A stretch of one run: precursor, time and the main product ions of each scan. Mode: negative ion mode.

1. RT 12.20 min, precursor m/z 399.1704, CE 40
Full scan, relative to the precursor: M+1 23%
154.9477; 100
194.0467; 7
273.7013; 6
333.2420; 6

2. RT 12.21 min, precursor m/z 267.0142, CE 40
59.0333; 22
116.9291; 24
133.0368; 22
267.0162; 100

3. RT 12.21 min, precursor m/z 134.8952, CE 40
99.9262; 7
117.9190; 2
134.8951; 100

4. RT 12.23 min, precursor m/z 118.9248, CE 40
99.9262; 2
101.9243; 9
101.9309; 2
118.9248; 100

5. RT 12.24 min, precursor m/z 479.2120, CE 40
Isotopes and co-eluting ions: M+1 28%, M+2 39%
71.3189; 27
78.7075; 31
122.8119; 30
166.7193; 31
266.9792; 34
302.2865; 67
479.2103; 100

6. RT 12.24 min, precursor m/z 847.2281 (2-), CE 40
124.0413; 33
127.0518; 91
128.0357; 100
129.0671; 40
151.0883; 39
180.0789; 58
208.1098; 87
224.1052; 49
226.1203; 31
302.2788; 34
822.1122; 30
850.3654; 33
921.4141; 31
995.1791; 35

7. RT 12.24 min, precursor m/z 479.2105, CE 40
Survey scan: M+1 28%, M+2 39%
135.1483; 22
155.1823; 25
175.9618; 22
231.8630; 23
238.0988; 23
250.7731; 23
373.8345; 24
479.2119; 100

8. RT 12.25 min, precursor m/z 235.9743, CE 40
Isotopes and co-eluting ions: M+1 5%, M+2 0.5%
59.0140; 100
191.9846; 8
235.9741; 5

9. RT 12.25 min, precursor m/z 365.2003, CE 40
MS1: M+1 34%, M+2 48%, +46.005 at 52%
59.0140; 59
116.0413; 54
120.9773; 100
128.0195; 62
302.2804; 90

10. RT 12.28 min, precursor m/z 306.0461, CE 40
130.0169; 21
131.0141; 19
174.0252; 75
175.0207; 65
288.0353; 100
302.2899; 22
306.0467; 22

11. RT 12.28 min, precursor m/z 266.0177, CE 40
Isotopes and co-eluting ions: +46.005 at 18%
56.7776; 17
104.7422; 19
142.9255; 19
248.0072; 22
266.0188; 100

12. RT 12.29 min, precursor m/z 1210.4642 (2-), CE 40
180.0791; 34
208.1105; 60
302.3041; 42
737.2061; 34
1180.8278; 41
1186.8652; 57
1188.4916; 41
1189.5994; 63
1193.0500; 48
1195.1960; 55
1198.7380; 74
1199.8197; 41
1203.7721; 100
1319.1720; 39

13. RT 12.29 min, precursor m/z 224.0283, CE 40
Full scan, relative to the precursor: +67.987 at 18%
52.6736; 12
81.4871; 15
86.7951; 11
113.7367; 10
115.3638; 11
153.2605; 12
174.9637; 11
224.0289; 100

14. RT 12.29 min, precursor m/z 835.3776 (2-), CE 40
139.9870; 76
140.4185; 63
185.2665; 75
273.8707; 76
302.2869; 99
344.0525; 77
508.2574; 85
562.4537; 85
769.8630; 81
1151.8434; 82
1310.5538; 100

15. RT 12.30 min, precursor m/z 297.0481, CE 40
116.9300; 15
149.0098; 61
264.9858; 18
297.0480; 100

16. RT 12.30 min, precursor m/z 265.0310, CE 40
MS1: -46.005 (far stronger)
60.9053; 8
131.0145; 21
133.0095; 100
133.0189; 14
142.9253; 22
149.1375; 10
149.1832; 8
181.0095; 10
221.0245; 31
228.1983; 8
265.0324; 28

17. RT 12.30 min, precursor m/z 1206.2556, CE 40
96.0094; 39
109.0407; 50
110.0251; 39
127.0519; 88
128.0361; 100
208.1103; 62
305.9288; 38
475.3108; 40
822.9204; 40
900.6550; 39
1097.0533; 39
1172.8268; 43
1174.1689; 53
1174.5217; 56

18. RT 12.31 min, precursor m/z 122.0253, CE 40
66.0352; 42
82.0602; 16
94.0301; 97
122.0250; 100

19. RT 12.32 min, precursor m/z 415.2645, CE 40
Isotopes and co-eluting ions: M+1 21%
59.9262; 28
73.0787; 28
120.0127; 100
230.9064; 28
337.7229; 25

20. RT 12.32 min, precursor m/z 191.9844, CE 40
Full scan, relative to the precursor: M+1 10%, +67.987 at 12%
59.0140; 100
66.2847; 6
93.2108; 4
107.9267; 6
159.4437; 5
165.0206; 5

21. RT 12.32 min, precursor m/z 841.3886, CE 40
65.0740; 38
96.0093; 100
128.0366; 48
135.1194; 39
180.0783; 48
180.1866; 43
302.2832; 54
336.8516; 40

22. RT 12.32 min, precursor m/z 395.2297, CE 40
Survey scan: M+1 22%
50.9919; 36
59.0139; 100
142.8289; 41

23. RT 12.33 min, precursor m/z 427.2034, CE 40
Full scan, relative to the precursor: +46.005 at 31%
302.2867; 100
373.7472; 26
404.2399; 22
427.2014; 60

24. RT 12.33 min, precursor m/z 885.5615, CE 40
96.0093; 44
110.0248; 41
127.0518; 37
302.2702; 83
302.3119; 100
639.7948; 35

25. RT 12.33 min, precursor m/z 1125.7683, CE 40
96.0093; 96
128.0356; 100
129.9145; 78
210.1855; 97
302.3042; 100
552.3489; 77
624.4236; 76
642.7931; 88
1071.9812; 93
1094.5582; 99

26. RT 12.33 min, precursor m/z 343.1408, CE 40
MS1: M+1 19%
108.1398; 23
141.9292; 58
142.9255; 100
177.9031; 31
240.0516; 28
343.1422; 68

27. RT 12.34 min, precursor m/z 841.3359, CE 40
99.9580; 59
151.8364; 69
302.2707; 75
302.3061; 100

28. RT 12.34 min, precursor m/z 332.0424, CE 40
141.9291; 23
142.9250; 100
148.8780; 22
184.8216; 20
279.3283; 27
314.0335; 31
332.0436; 49

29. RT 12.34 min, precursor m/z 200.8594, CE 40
59.0141; 5
99.9262; 100
100.9263; 4
200.8597; 70

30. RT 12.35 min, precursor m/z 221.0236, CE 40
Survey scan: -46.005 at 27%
59.0290; 2
87.0068; 4
89.0028; 9
143.8731; 2
161.9356; 2
177.0159; 3
200.9659; 2
203.0135; 3
221.0237; 100

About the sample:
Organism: Mus musculus
Mass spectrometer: Thermo Q Exactive HF hybrid Orbitrap
Sample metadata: material: anterior cingulate cortex; genotype: Shank3b knockout; chromatography: Reversed phase; Thermo Hypersil GOLD aQ (100 x 2.1mm,1.9um); sample source: Anterior Cingulate Cortex; treatment: KO
Title: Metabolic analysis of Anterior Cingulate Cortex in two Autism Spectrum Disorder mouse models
